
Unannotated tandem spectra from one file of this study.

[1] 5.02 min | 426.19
[221.15,100] [200.57,84] [100.77,84]
[73.03,82] [136.53,81] [74.50,80]
[75.75,78] [72.35,76] [77.19,75]

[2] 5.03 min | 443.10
[215.64,100] [215.66,55] [92.01,24]
[304.28,24] [111.60,24] [356.74,23]
[131.01,22] [74.94,20] [56.50,20]

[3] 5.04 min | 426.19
[171.12,100] [221.15,99] [184.25,84]
[299.55,81] [173.05,78] [129.92,76]
[149.00,72] [88.18,69]

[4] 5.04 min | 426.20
[60.13,100] [261.14,97] [169.54,95]
[255.65,86] [60.00,82] [78.38,78]
[53.24,78]

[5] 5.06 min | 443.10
[221.15,100] [232.21,81] [143.25,81]
[64.00,73] [64.66,70] [216.04,70]
[69.93,69] [87.98,68]

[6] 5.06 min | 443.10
[53.64,100] [221.15,94] [104.87,90]
[86.05,90] [53.64,84] [67.52,82]
[53.31,76] [50.25,74]

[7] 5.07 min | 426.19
[221.16,100] [195.46,61] [233.41,60]
[87.49,54] [64.63,53] [68.10,53]
[145.64,52] [86.72,50] [67.75,49]
[130.17,48]

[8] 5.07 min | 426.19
[215.68,100] [411.16,20] [50.59,19]
[74.74,19] [76.16,19] [80.72,19]
[101.48,18] [64.63,18]

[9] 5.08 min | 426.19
[221.15,100] [97.88,54] [191.43,51]
[315.99,50] [85.60,49] [94.22,45]
[54.35,42] [70.74,42]

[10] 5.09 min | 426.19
[215.66,100] [127.26,17] [304.28,17]
[123.32,17] [175.30,16] [421.03,15]
[269.45,14] [54.95,14] [70.71,14]
[57.52,14] [55.42,14] [64.87,13]

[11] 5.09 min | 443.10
[102.96,100] [179.41,57] [128.52,57]
[71.86,56] [194.22,55] [168.25,50]
[69.33,48]

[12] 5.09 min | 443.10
[305.34,100] [117.04,90] [69.63,83]
[72.23,81] [67.96,75]

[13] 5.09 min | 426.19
[89.07,100] [75.54,98] [221.16,97]
[188.64,87] [72.55,84] [98.96,84]
[69.08,78]

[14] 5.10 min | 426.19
[206.67,100] [55.99,95] [332.72,85]
[55.78,82] [55.54,80] [187.25,75]
[77.03,74]

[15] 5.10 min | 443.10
[218.50,100] [233.60,94] [309.66,93]
[184.84,91] [127.55,90] [62.39,80]

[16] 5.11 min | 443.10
[215.80,100] [102.96,22] [64.06,16]
[116.55,16] [222.08,15] [64.34,14]
[130.09,14] [232.73,14]

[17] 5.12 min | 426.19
[60.12,100] [221.16,95] [102.07,81]
[117.27,81] [137.64,77] [52.74,75]
[399.69,74] [283.68,74] [62.19,73]
[69.05,72] [359.73,71] [96.23,71]
[51.42,69] [52.11,65] [63.46,65]
[51.78,64] [50.15,60]

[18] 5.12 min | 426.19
[221.16,100] [342.46,78] [288.67,73]
[91.64,72] [82.83,64] [167.77,64]
[129.60,63] [50.10,59] [54.06,57]

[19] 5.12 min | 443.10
[215.80,100] [102.96,51] [300.07,19]
[249.69,19] [198.12,19] [210.32,17]
[373.31,17] [109.61,17]

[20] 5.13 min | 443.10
[221.16,100] [395.18,60] [170.92,59]
[198.69,58] [323.32,58] [78.92,50]
[97.10,50] [167.63,48] [125.91,47]
[63.67,44]

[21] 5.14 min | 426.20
[215.67,100] [304.30,19] [187.21,16]
[219.84,16] [50.48,16] [217.30,15]
[190.97,14] [160.04,14] [168.94,14]
[120.03,13] [54.38,13] [209.80,13]
[91.01,13]

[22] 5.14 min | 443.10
[102.96,100] [221.16,56] [164.93,54]
[384.99,49] [184.41,49] [419.89,48]
[74.25,48] [94.98,46] [323.26,41]
[127.43,39] [97.52,37] [78.03,37]

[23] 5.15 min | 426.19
[221.16,100] [116.86,97] [241.73,96]
[208.82,95] [173.58,91] [339.51,89]
[140.19,88] [92.86,85] [316.96,76]
[112.96,74] [51.01,72] [97.99,72]

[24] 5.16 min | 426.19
[70.86,100] [57.60,90] [279.37,87]
[95.79,77] [165.45,76] [60.45,76]
[123.01,75] [60.38,74] [73.57,72]

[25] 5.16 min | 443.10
[166.95,100] [337.32,94] [218.10,93]
[220.70,90] [221.17,90] [265.86,87]
[294.98,81]

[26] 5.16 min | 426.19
[215.79,100] [304.28,16] [171.33,13]
[276.76,13] [184.08,12] [187.26,12]
[108.06,12] [82.18,10] [53.62,9]

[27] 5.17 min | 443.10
[102.96,100] [67.02,55] [174.96,54]
[392.10,47] [76.12,43]

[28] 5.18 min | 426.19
[221.16,100] [138.57,76] [93.19,74]
[84.40,74] [398.41,73] [298.41,71]
[74.02,67] [59.15,63] [54.71,61]
[54.53,58] [96.91,57] [89.05,57]

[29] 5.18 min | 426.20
[215.79,100] [304.29,19] [87.45,15]
[241.89,14] [250.84,14] [76.74,14]
[64.52,14] [84.69,13] [77.41,13]

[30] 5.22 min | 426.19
[215.78,100] [156.16,18] [211.16,17]
[105.06,17] [150.59,17] [392.65,17]
[167.55,16] [176.73,16] [121.54,16]
[107.34,15] [96.60,15] [52.03,15]
[177.74,15]

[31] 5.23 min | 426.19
[221.16,100] [89.51,67] [381.73,66]
[187.68,65] [202.98,59] [314.04,58]
[69.23,58] [129.92,57] [321.68,57]
[107.55,56] [74.16,55] [71.42,55]

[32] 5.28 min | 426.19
[64.95,100] [97.12,91] [271.50,88]
[57.43,85] [55.76,84] [76.92,78]
[69.52,78] [50.66,76] [50.58,74]

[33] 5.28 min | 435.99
[420.97,100] [435.99,49] [215.71,18]
[79.96,14] [80.96,4]

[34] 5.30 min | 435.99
[420.97,100] [435.99,46] [79.96,11]
[215.71,10]

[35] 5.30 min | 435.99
[79.96,100] [420.97,92] [340.00,25]
[384.99,18] [80.96,18] [435.99,4]
[386.00,4] [356.99,4] [320.02,4]
[293.97,4]

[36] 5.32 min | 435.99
[420.97,100] [435.99,54] [79.96,15]
[215.71,8] [419.96,5] [384.99,4]
[341.01,4]

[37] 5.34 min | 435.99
[420.97,100] [435.99,55] [79.96,12]
[341.01,4] [384.99,4] [419.96,4]
[340.00,4] [80.96,3]

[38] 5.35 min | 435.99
[79.96,100] [80.96,21] [340.00,16]
[230.01,6] [276.03,5] [320.02,4]
[304.02,4] [292.02,4] [229.01,4]
[80.96,3]

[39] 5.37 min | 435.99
[79.96,100] [420.97,83] [340.00,24]
[80.96,16] [384.99,13] [293.97,7]
[357.00,6] [435.99,5] [419.96,5]
[293.03,4]

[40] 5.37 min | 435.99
[79.96,100] [80.96,21] [340.00,17]
[230.01,8] [304.03,5] [276.03,4]
[320.02,4] [80.96,4] [229.01,4]

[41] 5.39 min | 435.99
[79.96,100] [420.97,91] [340.00,22]
[80.96,19] [384.99,15] [419.96,9]
[435.99,7] [357.00,6] [293.97,4]
[320.02,3]

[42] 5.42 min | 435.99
[79.96,100] [80.96,21] [340.00,17]
[230.01,5] [229.01,4] [80.96,3]

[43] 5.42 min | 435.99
[420.97,100] [435.99,48] [79.96,13]
[215.72,7] [215.69,5]

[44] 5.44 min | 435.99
[420.97,100] [435.99,58] [79.96,13]
[215.72,12] [215.69,5] [419.96,5]

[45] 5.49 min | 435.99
[420.97,100] [435.99,53] [215.71,20]
[79.96,13] [419.97,4] [340.00,4]
[80.96,3]

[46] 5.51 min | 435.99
[420.97,100] [79.96,96] [80.96,21]
[340.00,15] [384.99,13] [221.16,5]
[97.29,5] [263.09,4] [93.34,4]
[81.95,4] [55.97,4] [125.11,4]
[69.19,3]

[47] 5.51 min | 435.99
[420.97,100] [435.99,51] [215.70,17]
[79.96,14] [419.96,5] [384.99,4]
[356.04,3]

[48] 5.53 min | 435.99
[420.97,100] [79.96,95] [340.00,16]
[384.99,15] [80.96,14] [435.99,4]
[221.16,4] [320.02,3] [60.69,3]
[59.62,3] [101.85,3]

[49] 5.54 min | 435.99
[420.97,100] [435.99,51] [79.96,12]
[215.70,11] [419.96,3]

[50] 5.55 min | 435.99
[79.96,100] [420.97,90] [340.00,23]
[80.96,22] [384.99,13] [435.99,7]
[126.99,6] [357.00,4] [341.01,4]
[58.77,4] [271.05,4] [221.16,4]
[194.13,3] [252.11,3] [231.83,3]
[420.81,3] [84.79,3]

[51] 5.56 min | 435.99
[79.96,100] [80.96,19] [340.00,16]
[230.01,5] [221.16,4] [304.03,4]
[276.03,4] [109.33,3]
